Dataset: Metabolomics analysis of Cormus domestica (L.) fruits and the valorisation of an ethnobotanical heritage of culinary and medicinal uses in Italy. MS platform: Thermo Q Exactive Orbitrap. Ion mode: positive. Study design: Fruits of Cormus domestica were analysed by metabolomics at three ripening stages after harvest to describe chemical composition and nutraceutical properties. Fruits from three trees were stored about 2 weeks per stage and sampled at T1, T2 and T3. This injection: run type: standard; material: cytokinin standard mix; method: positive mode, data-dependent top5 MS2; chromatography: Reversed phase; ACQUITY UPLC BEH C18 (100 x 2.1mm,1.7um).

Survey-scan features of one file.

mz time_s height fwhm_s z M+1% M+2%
215.1640 78 1.2e5 22 - - -
181.0328 79 1.1e5 7 - - -
153.9557 80 1.7e5 109 - - -
142.9602 80 1.3e5 11 - - -
180.0337 80 1.1e5 6 - - -
86.9526 80 1.0e5 8 - - -
111.9683 80 9.9e4 6 - - -
90.9476 81 7.4e5 134 - - -
158.9766 81 1.9e5 104 - - -
107.9715 81 1.7e5 10 - - -
107.0007 81 1.6e5 121 - - -
272.2664 81 1.3e5 27 - - -
269.2109 81 1.3e5 11 - - -
117.9891 81 1.2e5 25 - - -
222.9746 81 1.1e5 11 - - -
139.0388 82 5.0e5 16 - - -
108.9582 82 3.9e5 125 - - -
123.0137 82 1.7e5 101 - - -
284.9999 82 1.2e5 14 - - -
170.1174 82 1.2e5 11 - - -
284.2946 82 1.2e5 7 - - -
117.1021 82 1.1e5 9 - - -
117.9710 83 1.3e5 11 - - -
213.1848 83 1.2e5 7 - - -
196.1542 84 3.7e5 153 - - -
143.0020 84 2.3e5 125 - - -
159.1015 84 1.2e5 18 - - -
231.0838 84 1.2e5 20 - - -
97.0396 84 1.1e5 5 - - -
177.9923 84 9.8e4 6 - - -
152.9973 84 1.7e5 102 - - -
134.9867 84 1.6e5 108 - - -
158.1174 84 1.2e5 17 - - -
130.9817 85 5.0e5 118 - - -
261.9769 85 1.1e5 9 - - -
164.0930 86 4.5e5 13 - - -
149.0446 86 1.5e5 125 - - -
181.0830 86 1.1e5 8 - - -
149.9403 86 1.1e5 17 - - -
116.9661 86 9.7e4 10 - - -
143.0337 87 1.2e6 3 - - -
136.0754 87 2.1e5 10 - - -
195.1129 87 1.1e5 15 - - -
146.9374 88 1.7e5 126 - - -
118.9673 89 4.0e5 192 - - -
109.9586 89 1.1e5 18 - - -
140.9399 90 1.8e5 125 - - -
195.0987 90 1.3e5 11 - - -
282.9965 90 1.3e5 36 - - -
203.0162 90 1.3e5 17 - - -
146.1174 90 1.1e5 11 - - -
130.9235 90 1.1e5 8 - - -
120.1018 90 1.1e5 15 - - -
285.0000 90 1.1e5 10 - - -
143.0338 91 1.2e6 6 - - -
167.9714 91 1.1e6 133 - - -
135.9452 91 3.0e5 115 - - -
169.0498 91 2.0e5 81 - - -
157.9775 91 1.4e5 35 - - -
191.0549 91 1.2e5 59 - - -
128.1432 91 1.1e5 16 - - -
129.1273 91 9.5e4 7 - - -
112.0756 91 9.1e4 7 - - -
105.9536 93 1.5e5 29 - - -
183.0257 93 1.2e5 23 - - -
180.0337 93 1.2e5 11 - - -
174.1488 93 1.0e5 8 - - -
136.0755 93 2.0e5 7 - - -
90.0549 93 1.2e5 25 - - -
213.1847 93 1.1e5 3 - - -
165.0243 94 1.2e5 13 - - -
184.0896 94 1.2e5 10 - - -
154.9555 95 1.4e5 8 - - -
135.9562 95 1.1e5 12 - - -
132.9205 95 9.5e4 7 - - -
143.0337 96 1.2e6 3 - - -
136.0754 96 2.0e5 9 - - -
236.9903 96 1.5e5 69 - - -
148.9757 97 1.2e6 36 - - -
157.0493 97 1.8e5 27 - - -
153.9921 97 1.4e5 103 - - -
188.0916 97 1.2e5 25 - - -
167.1178 97 1.1e5 5 - - -
163.9401 98 1.8e5 100 - - -
100.0392 98 1.4e5 114 - - -
107.9503 98 1.1e5 8 - - -
86.9526 98 1.2e5 9 - - -
213.1847 98 1.2e5 5 - - -
88.9524 98 1.2e5 18 - - -
222.9746 99 1.0e5 9 - - -
117.9796 100 4.8e5 148 - - -
146.9612 100 1.2e5 10 - - -
195.0262 100 1.2e5 11 - - -
181.1222 100 1.2e5 30 - - -
130.9235 100 1.1e5 8 - - -
210.1124 100 1.0e5 8 - - -
136.9531 101 9.4e5 128 - - -
148.9756 102 1.1e6 3 - - -
106.9918 102 1.8e5 119 - - -
120.0443 102 1.3e5 66 - - -
